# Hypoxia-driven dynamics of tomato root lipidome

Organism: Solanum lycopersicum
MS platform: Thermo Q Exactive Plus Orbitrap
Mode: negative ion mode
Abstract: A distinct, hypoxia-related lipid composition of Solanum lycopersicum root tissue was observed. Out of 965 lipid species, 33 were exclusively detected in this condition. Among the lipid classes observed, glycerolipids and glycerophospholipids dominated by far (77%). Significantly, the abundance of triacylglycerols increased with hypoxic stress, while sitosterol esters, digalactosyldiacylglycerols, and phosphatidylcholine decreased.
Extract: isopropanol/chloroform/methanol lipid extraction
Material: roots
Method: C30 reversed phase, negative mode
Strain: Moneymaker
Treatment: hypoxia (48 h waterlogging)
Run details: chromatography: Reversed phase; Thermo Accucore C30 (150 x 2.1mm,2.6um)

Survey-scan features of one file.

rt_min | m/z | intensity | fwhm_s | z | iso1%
18.20 | 975.627 | 6.9e4 | 16 | - | -
18.20 | 615.500 | 6.1e4 | 14 | - | -
18.22 | 937.534 | 6.4e5 | 10 | 1 | 77
18.22 | 136.890 | 3.9e5 | 34 | - | -
18.22 | 256.906 | 3.2e5 | 136 | - | -
18.22 | 135.894 | 1.4e5 | 34 | - | -
18.22 | 212.849 | 1.1e5 | 11 | - | -
18.22 | 849.589 | 9.4e4 | 10 | 1 | 56
18.22 | 150.888 | 6.8e4 | 32 | - | -
18.22 | 814.643 | 6.2e4 | 18 | 1 | 68
18.25 | 158.968 | 1.9e5 | 93 | - | -
18.25 | 681.513 | 6.9e4 | 8 | - | -
18.28 | 112.980 | 2.3e5 | 40 | - | -
18.28 | 112.946 | 1.3e5 | 13 | - | -
18.28 | 115.880 | 1.1e5 | 10 | - | -
18.28 | 115.961 | 1.1e5 | 26 | - | -
18.28 | 190.920 | 6.9e4 | 135 | - | -
18.28 | 116.887 | 6.8e4 | 10 | - | -
18.28 | 116.970 | 6.0e4 | 26 | - | -
18.30 | 130.928 | 3.9e5 | 14 | - | -
18.30 | 159.040 | 1.4e5 | 37 | - | -
18.33 | 112.981 | 2.0e5 | 46 | - | -
18.33 | 158.969 | 1.5e5 | 30 | - | -
18.33 | 974.624 | 1.2e5 | 14 | - | -
18.33 | 127.039 | 8.2e4 | 59 | - | -
18.33 | 159.982 | 7.9e4 | 120 | - | -
18.33 | 112.998 | 7.0e4 | 6 | - | -
18.36 | 932.675 | 3.0e5 | 10 | 1 | 53
18.36 | 714.508 | 1.1e5 | 10 | - | -
18.38 | 840.576 | 3.9e5 | 16 | 1 | 48
18.38 | 119.933 | 6.5e4 | 18 | - | -
18.44 | 115.916 | 1.6e5 | 19 | - | -
18.44 | 112.998 | 8.0e4 | 16 | - | -
18.44 | 870.623 | 7.4e4 | 11 | 1 | 49
18.46 | 103.039 | 2.0e5 | 644 | - | -
18.46 | 158.981 | 1.7e5 | 61 | - | -
18.46 | 115.925 | 7.9e4 | 250 | - | -
18.49 | 130.928 | 4.5e5 | 19 | - | -
18.49 | 102.931 | 3.0e5 | 95 | - | -
18.49 | 115.915 | 2.0e5 | 32 | - | -
18.49 | 115.878 | 1.6e5 | 14 | - | -
18.49 | 112.945 | 1.5e5 | 27 | - | -
18.49 | 160.934 | 1.4e5 | 22 | - | -
18.49 | 158.908 | 1.2e5 | 21 | - | -
18.49 | 144.959 | 1.0e5 | 184 | - | -
18.49 | 116.885 | 9.0e4 | 21 | - | -
18.49 | 144.865 | 7.9e4 | 14 | - | -
18.52 | 134.921 | 2.9e5 | 18 | - | -
18.52 | 117.924 | 2.4e5 | 207 | - | -
18.52 | 115.924 | 2.1e5 | 322 | - | -
18.52 | 417.876 | 1.8e5 | 21 | 1 | 44
18.52 | 160.990 | 1.7e5 | 242 | - | -
18.52 | 144.928 | 1.1e5 | 26 | - | -
18.52 | 257.908 | 1.1e5 | 130 | - | -
18.52 | 132.927 | 6.3e4 | 18 | - | -
18.54 | 828.576 | 2.6e5 | 11 | 1 | 44
18.54 | 842.591 | 2.3e5 | 11 | 1 | 45
18.54 | 330.857 | 1.8e5 | 223 | - | -
18.54 | 115.941 | 1.4e5 | 48 | - | -
18.54 | 575.393 | 1.2e5 | 10 | - | -
18.54 | 159.982 | 8.3e4 | 38 | - | -
18.57 | 744.555 | 1.8e5 | 13 | 1 | 48
18.57 | 621.383 | 6.6e4 | 8 | - | -
18.57 | 246.824 | 6.2e4 | 143 | - | -
18.60 | 332.827 | 9.3e4 | 45 | - | -
18.62 | 782.571 | 8.0e4 | 10 | - | -
18.73 | 113.024 | 1.9e5 | 11 | - | -
18.73 | 515.447 | 1.1e5 | 14 | 1 | 41
18.73 | 709.563 | 7.6e4 | 13 | - | -
18.76 | 846.624 | 9.4e4 | 14 | 1 | 51
18.76 | 996.706 | 8.9e4 | 11 | 1 | 74
18.76 | 906.645 | 6.3e4 | 10 | 1 | 47
18.76 | 871.632 | 5.5e4 | 10 | - | -
18.78 | 112.980 | 2.2e5 | 26 | - | -
18.81 | 333.856 | 2.0e5 | 91 | - | -
18.81 | 112.989 | 1.6e5 | 56 | - | -
18.84 | 844.652 | 1.6e5 | 13 | 1 | 47
18.84 | 158.981 | 1.6e5 | 29 | - | -
18.84 | 115.915 | 1.6e5 | 11 | - | -
18.84 | 609.558 | 1.1e5 | 10 | 1 | 41
18.84 | 723.536 | 6.1e4 | 6 | - | -
18.86 | 144.978 | 9.6e4 | 13 | - | -
18.86 | 112.998 | 7.5e4 | 21 | - | -
18.86 | 244.849 | 6.9e4 | 16 | - | -
18.89 | 100.925 | 6.1e5 | 16 | - | -
18.89 | 112.981 | 1.7e5 | 18 | - | -
18.92 | 765.529 | 3.8e5 | 11 | 1 | 50
18.92 | 130.928 | 3.7e5 | 16 | - | -
18.92 | 158.892 | 7.1e4 | 56 | - | -
18.94 | 811.519 | 1.6e5 | 10 | 1 | 64
18.97 | 874.663 | 3.5e5 | 16 | 1 | 51
19.00 | 782.571 | 2.4e5 | 11 | 1 | 47
19.00 | 112.980 | 2.1e5 | 11 | - | -
19.00 | 115.915 | 1.7e5 | 26 | - | -
19.00 | 144.916 | 8.7e4 | 18 | - | -
19.00 | 657.584 | 6.3e4 | 13 | - | -
19.00 | 112.991 | 6.2e4 | 48 | - | -
19.05 | 158.981 | 1.6e5 | 27 | - | -
19.08 | 134.921 | 2.5e5 | 34 | - | -
19.08 | 946.691 | 8.3e4 | 11 | - | -
19.10 | 100.925 | 5.7e5 | 16 | - | -
19.10 | 529.463 | 1.7e5 | 11 | 1 | 48
19.10 | 849.589 | 8.8e4 | 11 | 1 | 69
19.10 | 116.887 | 6.6e4 | 24 | - | -
19.10 | 144.979 | 6.3e4 | 32 | - | -
19.13 | 158.967 | 1.5e5 | 29 | - | -
19.13 | 158.911 | 9.1e4 | 26 | - | -
19.16 | 842.637 | 5.8e5 | 11 | 1 | 58
19.16 | 130.928 | 3.7e5 | 16 | - | -
19.16 | 796.588 | 8.7e4 | 10 | 1 | 56
19.16 | 956.613 | 6.2e4 | 11 | 1 | 71
19.18 | 113.023 | 2.4e5 | 30 | - | -
19.21 | 134.921 | 2.0e5 | 8 | - | -
19.26 | 130.928 | 3.5e5 | 11 | - | -
19.26 | 239.060 | 1.1e5 | 14 | - | -
19.26 | 313.079 | 1.1e5 | 13 | - | -
19.26 | 223.028 | 6.2e4 | 13 | - | -
19.29 | 134.921 | 2.2e5 | 10 | - | -
19.29 | 112.981 | 2.1e5 | 32 | - | -
19.29 | 115.916 | 1.4e5 | 22 | - | -
19.29 | 116.924 | 1.4e5 | 37 | - | -
19.29 | 158.969 | 1.4e5 | 11 | - | -
19.29 | 115.879 | 1.1e5 | 26 | - | -
19.29 | 118.029 | 6.5e4 | 34 | - | -
19.32 | 165.040 | 9.5e4 | 13 | - | -
19.34 | 100.925 | 5.4e5 | 13 | - | -
19.34 | 668.583 | 6.1e4 | 10 | 1 | 67
19.37 | 158.982 | 1.3e5 | 19 | - | -
19.42 | 868.608 | 1.1e5 | 11 | - | -
19.48 | 854.592 | 2.1e5 | 16 | 1 | 57
19.48 | 144.928 | 9.8e4 | 111 | - | -
19.48 | 872.638 | 6.5e4 | 13 | 1 | 51
19.50 | 874.663 | 2.3e5 | 14 | 1 | 57
19.50 | 112.998 | 5.9e4 | 8 | - | -
19.53 | 115.915 | 1.6e5 | 43 | - | -
19.56 | 112.980 | 2.0e5 | 38 | - | -
19.56 | 112.945 | 1.6e5 | 18 | - | -
19.56 | 115.878 | 1.2e5 | 11 | - | -
19.56 | 551.199 | 1.2e5 | 59 | - | -
19.56 | 629.127 | 8.3e4 | 26 | - | -
19.59 | 884.639 | 3.0e5 | 11 | 1 | 62
19.59 | 583.137 | 9.1e4 | 61 | 1 | 39
19.59 | 158.892 | 6.0e4 | 24 | - | -
19.59 | 112.998 | 5.9e4 | 13 | - | -
19.61 | 766.582 | 4.3e5 | 10 | 1 | 48
19.61 | 529.463 | 1.8e5 | 13 | 1 | 49
19.64 | 812.572 | 5.1e5 | 10 | 1 | 56
19.64 | 112.980 | 2.3e5 | 11 | - | -
19.64 | 652.588 | 9.4e4 | 10 | 1 | 56
19.67 | 115.915 | 1.7e5 | 14 | - | -
19.67 | 158.967 | 1.5e5 | 21 | - | -
19.67 | 144.916 | 8.7e4 | 32 | - | -
19.69 | 127.039 | 7.9e4 | 75 | - | -
19.77 | 116.969 | 6.6e4 | 38 | - | -
19.80 | 112.980 | 2.1e5 | 14 | - | -
19.80 | 158.909 | 1.0e5 | 24 | - | -
19.80 | 100.945 | 6.8e4 | 35 | - | -
19.82 | 112.945 | 1.6e5 | 30 | - | -
19.82 | 115.879 | 1.2e5 | 27 | - | -
19.85 | 872.639 | 2.5e5 | 11 | 1 | 63
19.88 | 130.928 | 4.4e5 | 42 | - | -
19.88 | 851.605 | 1.0e5 | 10 | - | -
19.88 | 144.916 | 9.8e4 | 24 | - | -
19.88 | 852.608 | 9.3e4 | 8 | - | -
19.88 | 577.499 | 5.7e4 | 24 | 1 | 60
19.91 | 115.915 | 1.9e5 | 37 | - | -
19.91 | 158.968 | 1.7e5 | 61 | - | -
19.91 | 856.652 | 1.1e5 | 11 | 1 | 49
19.93 | 826.598 | 1.1e5 | 11 | 1 | 47
19.93 | 112.998 | 7.0e4 | 14 | - | -
19.93 | 144.866 | 6.9e4 | 66 | - | -
19.93 | 124.990 | 5.7e4 | 18 | - | -
19.98 | 134.921 | 2.2e5 | 6 | - | -
19.98 | 101.940 | 1.4e5 | 173 | - | -
19.98 | 858.666 | 5.9e4 | 11 | - | -
20.01 | 119.923 | 1.8e5 | 119 | - | -
20.01 | 158.984 | 7.0e4 | 6 | - | -
20.06 | 784.586 | 2.7e5 | 10 | 1 | 43
20.06 | 998.722 | 2.3e5 | 13 | 1 | 66
20.06 | 840.613 | 8.2e4 | 8 | 1 | 39
20.09 | 112.980 | 2.2e5 | 56 | - | -
20.12 | 193.931 | 5.8e4 | 53 | - | -
20.15 | 112.945 | 1.6e5 | 48 | - | -
20.15 | 723.578 | 7.9e4 | 10 | - | -
20.17 | 176.912 | 2.4e5 | 29 | - | -
20.22 | 134.921 | 2.4e5 | 14 | - | -
20.22 | 113.023 | 2.1e5 | 10 | - | -
20.22 | 209.849 | 6.8e4 | 42 | - | -
20.25 | 335.856 | 1.4e5 | 75 | - | -
20.25 | 159.040 | 1.1e5 | 38 | - | -
20.25 | 335.912 | 6.2e4 | 8 | - | -
20.28 | 100.925 | 5.9e5 | 19 | - | -
20.28 | 190.888 | 1.7e5 | 326 | - | -
20.28 | 160.892 | 1.5e5 | 136 | - | -
20.28 | 115.960 | 1.4e5 | 38 | - | -
20.28 | 332.855 | 1.2e5 | 61 | - | -
20.28 | 100.945 | 8.2e4 | 64 | - | -
20.28 | 127.039 | 7.6e4 | 14 | - | -
20.28 | 144.979 | 6.9e4 | 40 | - | -
20.28 | 116.887 | 6.7e4 | 10 | - | -
